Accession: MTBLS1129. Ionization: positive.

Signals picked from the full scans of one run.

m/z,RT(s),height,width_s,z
450.164,23,3.7e3,2,-
381.966,23,3.4e3,3,-
568.190,23,3.0e3,2,-
419.863,23,2.9e3,3,-
256.017,23,2.7e3,3,-
705.192,23,1.6e4,2,1
329.197,23,1.3e4,2,1
317.196,23,1.1e4,2,-
689.217,23,9.9e3,2,-
228.981,23,8.6e3,3,-
359.925,23,4.8e3,5,-
359.202,23,4.1e3,3,-
391.150,23,3.8e3,2,-
347.207,23,3.8e3,2,-
668.037,23,3.2e3,2,-
343.213,23,1.9e4,2,1
324.060,23,1.5e4,2,-
345.218,23,1.4e4,2,-
346.043,23,1.3e4,2,-
363.190,23,1.3e4,2,-
546.303,23,7.7e3,2,-
304.163,23,7.4e3,2,-
374.223,23,6.6e3,2,-
314.081,23,5.8e3,2,-
369.252,23,5.6e3,3,1
311.974,23,4.6e3,3,-
627.222,23,4.1e3,1,-
384.000,23,3.8e3,2,-
388.231,23,3.7e3,2,-
399.974,23,3.5e3,2,-
293.950,23,3.4e3,2,-
333.145,23,3.3e3,2,-
112.050,24,1.9e4,2,-
371.115,24,1.5e4,2,-
499.124,24,1.4e4,2,1
263.018,24,1.3e4,3,-
152.057,24,1.2e4,2,-
363.194,24,1.1e4,3,-
277.107,24,1.1e4,2,-
360.227,24,1.1e4,1,-
364.067,24,1.0e4,2,-
363.005,24,9.6e3,2,-
347.032,24,9.6e3,2,-
187.110,24,9.3e3,2,-
517.268,24,8.8e3,1,1
386.241,24,8.7e3,2,-
272.173,24,7.8e3,2,-
370.055,24,7.2e3,2,-
385.133,24,6.8e3,2,-
189.129,24,6.5e3,2,-
606.130,24,5.9e3,2,-
375.223,24,5.8e3,2,-
542.372,24,5.7e3,2,1
229.121,24,5.6e3,1,-
560.285,24,5.5e3,1,-
537.079,24,5.2e3,1,-
245.115,24,5.2e3,1,-
173.093,24,4.6e3,2,-
306.133,24,4.6e3,2,-
234.908,24,4.5e3,5,-
402.027,24,4.4e3,2,-
430.242,24,4.4e3,2,-
88.021,24,4.2e3,2,-
325.047,24,3.7e3,2,-
315.063,24,3.5e3,2,-
332.886,24,3.5e3,3,-
484.122,24,3.3e3,2,-
303.205,24,3.2e3,2,-
194.049,24,3.2e3,2,-
400.234,24,3.1e3,2,-
125.071,24,3.1e3,1,-
867.252,24,3.1e3,2,-
390.241,24,3.0e3,2,-
498.139,24,2.8e3,2,-
384.988,24,2.7e3,2,-
192.160,24,1.1e4,2,-
172.134,24,8.6e3,1,-
238.039,24,7.3e3,2,-
541.306,24,5.1e3,2,-
483.299,24,4.7e3,2,-
166.087,24,3.2e3,2,-
390.084,24,2.8e3,2,-
275.939,24,6.6e3,5,-
179.991,24,4.5e3,10,-
223.965,24,4.5e3,8,-
207.986,24,3.2e3,10,-
145.050,25,7.8e3,2,-
204.380,25,5.7e3,1,-
261.948,25,5.4e3,5,-
193.931,25,8.1e3,8,1
137.070,25,3.3e3,2,-
344.035,25,2.8e3,4,-
270.955,25,1.1e4,6,-
161.982,25,6.4e3,8,1
297.992,25,5.5e3,6,-
147.114,25,4.1e3,7,-
136.932,26,2.0e4,9,-
265.023,26,6.3e3,5,-
316.997,26,4.8e3,6,-
163.972,26,4.4e3,9,-
254.011,26,3.1e3,3,-
204.997,26,1.4e4,8,-
218.986,26,1.1e4,3,-
296.067,26,6.2e3,6,-
229.155,26,4.8e3,3,-
189.018,26,3.2e3,8,-
218.983,26,1.0e4,7,-
292.200,26,5.0e3,5,-
112.007,27,3.9e3,6,-
113.034,27,3.5e3,3,-
139.532,27,2.8e3,8,-
218.154,27,2.9e3,5,-
630.075,28,2.9e3,6,-
307.086,28,7.3e3,6,-
346.044,28,6.5e3,4,-
172.977,28,4.3e3,6,-
232.016,29,8.8e3,4,-
646.045,29,8.6e3,5,-
223.008,29,7.2e3,8,-
207.030,29,2.9e3,6,-
123.040,30,4.9e3,6,-
325.047,30,2.7e3,3,-
203.038,30,7.0e3,2,-
167.013,30,3.6e3,8,-
142.977,30,2.8e3,10,-
298.042,30,2.7e3,4,-
422.031,30,2.7e3,3,-
169.046,30,2.6e3,6,-
159.970,31,8.6e3,6,-
185.024,31,4.7e3,6,-
236.073,31,7.7e3,9,-
156.042,31,5.6e3,5,-
188.129,31,5.2e3,3,-
141.002,31,1.3e4,2,-
77.038,31,1.1e4,2,-
88.022,31,6.9e3,1,-
280.097,31,6.6e3,3,-
151.036,31,5.3e3,2,-
160.133,32,1.3e4,3,1
202.039,32,7.4e3,2,-
186.112,32,1.8e4,2,-
189.124,32,8.0e3,2,-
606.117,32,7.7e3,2,1
196.987,32,6.8e3,2,-
304.160,32,5.4e3,2,-
146.028,32,4.3e3,4,-
322.537,32,4.1e3,2,1
373.218,32,3.8e3,2,-
272.169,32,3.5e3,3,-
263.012,32,3.3e3,2,-
644.066,32,3.2e3,2,-
515.145,32,3.1e3,2,2
327.061,32,3.0e3,3,-
343.212,32,2.8e3,4,-
371.114,33,1.3e4,1,-
324.058,33,1.0e4,2,-
172.132,33,7.7e3,2,-
499.115,33,5.6e3,2,-
370.051,33,4.3e3,2,-
368.989,33,3.9e3,2,-
226.961,33,1.7e4,3,-
192.159,33,9.6e3,2,-
362.009,33,6.9e3,4,-
386.042,33,5.0e3,2,-
254.001,33,4.9e3,2,-
387.005,33,3.1e3,2,-
405.203,33,3.1e3,2,-
113.964,33,1.9e4,265,1
237.027,33,1.6e4,2,-
170.012,33,1.5e4,3,-
110.009,33,1.5e4,9,-
201.006,33,1.2e4,2,-
278.054,33,1.1e4,2,-
110.974,33,1.0e4,2,-
234.028,33,8.6e3,2,-
139.018,33,7.3e3,6,-
166.086,33,3.4e3,2,-
193.928,33,3.4e3,3,-
173.010,33,3.2e3,2,-
244.971,33,3.0e3,3,-
231.082,33,2.7e3,2,-
260.043,33,2.7e3,2,-
316.990,33,2.7e3,3,-
346.997,34,1.2e4,2,-
302.968,34,7.7e3,3,1
393.002,34,4.9e3,2,-
158.504,34,4.3e3,3,-
154.033,34,4.1e3,2,-
297.014,34,3.2e3,1,-
204.380,34,1.2e4,2,-
145.049,34,9.4e3,2,-
144.101,34,4.0e3,3,-
167.508,34,3.9e3,2,-
290.135,34,3.7e3,3,-
271.687,34,3.5e3,2,-
96.043,34,6.1e3,2,-
135.028,34,4.1e3,3,-
249.046,34,3.4e3,2,-
439.011,35,2.7e3,1,-
310.089,35,1.9e4,3,-
